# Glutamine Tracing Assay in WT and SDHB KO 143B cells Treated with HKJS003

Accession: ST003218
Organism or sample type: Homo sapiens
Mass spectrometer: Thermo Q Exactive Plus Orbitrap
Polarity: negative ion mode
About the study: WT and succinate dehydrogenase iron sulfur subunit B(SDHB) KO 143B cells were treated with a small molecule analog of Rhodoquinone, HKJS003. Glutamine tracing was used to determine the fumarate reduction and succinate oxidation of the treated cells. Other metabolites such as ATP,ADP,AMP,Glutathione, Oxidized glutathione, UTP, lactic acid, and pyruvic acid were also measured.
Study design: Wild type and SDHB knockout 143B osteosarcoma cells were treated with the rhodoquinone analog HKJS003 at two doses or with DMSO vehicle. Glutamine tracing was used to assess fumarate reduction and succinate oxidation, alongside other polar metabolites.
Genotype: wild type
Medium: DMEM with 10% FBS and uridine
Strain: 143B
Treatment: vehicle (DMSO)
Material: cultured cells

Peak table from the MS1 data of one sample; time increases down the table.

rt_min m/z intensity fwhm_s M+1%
2.76 220.065 1.4e5 32 -
2.76 170.996 7.7e4 19 -
2.76 183.138 7.6e4 20 -
2.78 117.019 2.8e5 7 -
2.78 180.989 9.1e4 20 -
2.78 162.959 8.0e4 9 -
2.81 372.063 6.8e4 12 -
2.85 179.071 6.9e4 10 -
2.88 186.157 7.2e4 13 -
2.88 83.032 6.9e4 7 -
2.90 117.020 2.8e5 9 -
2.90 125.071 1.1e5 84 -
2.90 146.046 9.0e4 6 -
2.90 139.061 7.1e4 6 -
2.93 207.088 9.7e4 6 -
2.93 215.068 8.6e4 7 -
2.93 102.018 8.2e4 16 -
2.93 122.054 8.2e4 10 -
2.95 188.986 9.1e4 6 -
2.95 241.073 8.8e4 23 -
3.00 117.020 4.5e5 6 -
3.00 100.998 4.2e5 6 -
3.00 76.987 3.6e5 7 -
3.00 104.024 3.3e5 36 -
3.00 109.003 2.3e5 17 -
3.00 226.073 2.2e5 3 -
3.00 112.003 1.7e5 81 -
3.00 257.116 1.6e5 8 -
3.00 124.014 1.6e5 7 -
3.00 136.014 1.6e5 7 -
3.00 174.041 1.5e5 6 -
3.00 132.029 1.4e5 9 -
3.00 189.089 1.3e5 13 -
3.00 93.028 1.3e5 7 -
3.00 214.109 1.2e5 6 -
3.00 119.048 1.2e5 29 -
3.00 152.082 1.1e5 25 -
3.00 164.065 1.1e5 14 -
3.00 151.070 1.1e5 12 -
3.00 182.056 1.0e5 7 -
3.00 101.982 1.0e5 9 -
3.00 176.093 9.8e4 13 -
3.00 194.057 9.4e4 7 -
3.00 206.068 9.4e4 9 -
3.00 129.030 9.3e4 10 -
3.00 136.039 8.8e4 9 -
3.00 221.068 8.3e4 3 -
3.00 238.073 7.9e4 4 -
3.00 192.077 7.9e4 12 -
3.00 110.071 7.9e4 10 -
3.00 145.059 7.7e4 9 -
3.00 250.085 7.7e4 4 -
3.00 114.935 7.5e4 6 -
3.00 254.116 7.3e4 4 -
3.00 270.111 7.2e4 7 -
3.00 235.074 7.2e4 7 -
3.00 154.025 6.8e4 6 -
3.02 200.173 8.4e4 45 -
3.02 99.925 8.3e4 25 -
3.05 180.989 1.1e5 23 -
3.05 172.957 7.8e4 7 -
3.07 97.028 8.4e4 36 -
3.07 129.018 8.3e4 7 -
3.07 153.091 7.7e4 17 -
3.07 248.973 6.9e4 10 -
3.09 209.045 1.1e5 20 -
3.09 95.979 7.5e4 13 -
3.12 170.996 7.7e4 7 -
3.12 158.081 7.0e4 7 -
3.14 178.050 4.6e5 26 -
3.14 172.040 9.8e4 17 -
3.14 114.935 8.9e4 17 -
3.17 191.057 4.9e5 36 18
3.17 239.105 4.3e5 3 -
3.17 174.078 4.2e5 27 -
3.17 151.062 3.5e5 9 -
3.17 230.105 3.4e5 3 -
3.17 188.093 3.3e5 36 -
3.17 243.100 3.3e5 3 -
3.17 199.073 3.2e5 64 -
3.17 223.074 2.5e5 3 -
3.17 197.083 2.1e5 12 -
3.17 149.054 2.0e5 9 -
3.17 240.089 2.0e5 3 -
3.17 252.100 2.0e5 6 -
3.17 217.073 1.9e5 6 -
3.17 172.051 1.9e5 6 -
3.17 257.116 1.9e5 3 -
3.17 269.116 1.9e5 3 -
3.17 212.057 1.8e5 35 -
3.17 160.070 1.8e5 25 -
3.17 123.030 1.7e5 45 -
3.17 214.109 1.7e5 6 -
3.17 149.082 1.7e5 42 -
3.17 121.003 1.7e5 6 -
3.17 168.041 1.5e5 38 -
3.17 95.060 1.4e5 103 -
3.17 176.065 1.4e5 6 -
3.17 180.041 1.4e5 9 -
3.17 189.089 1.4e5 4 -
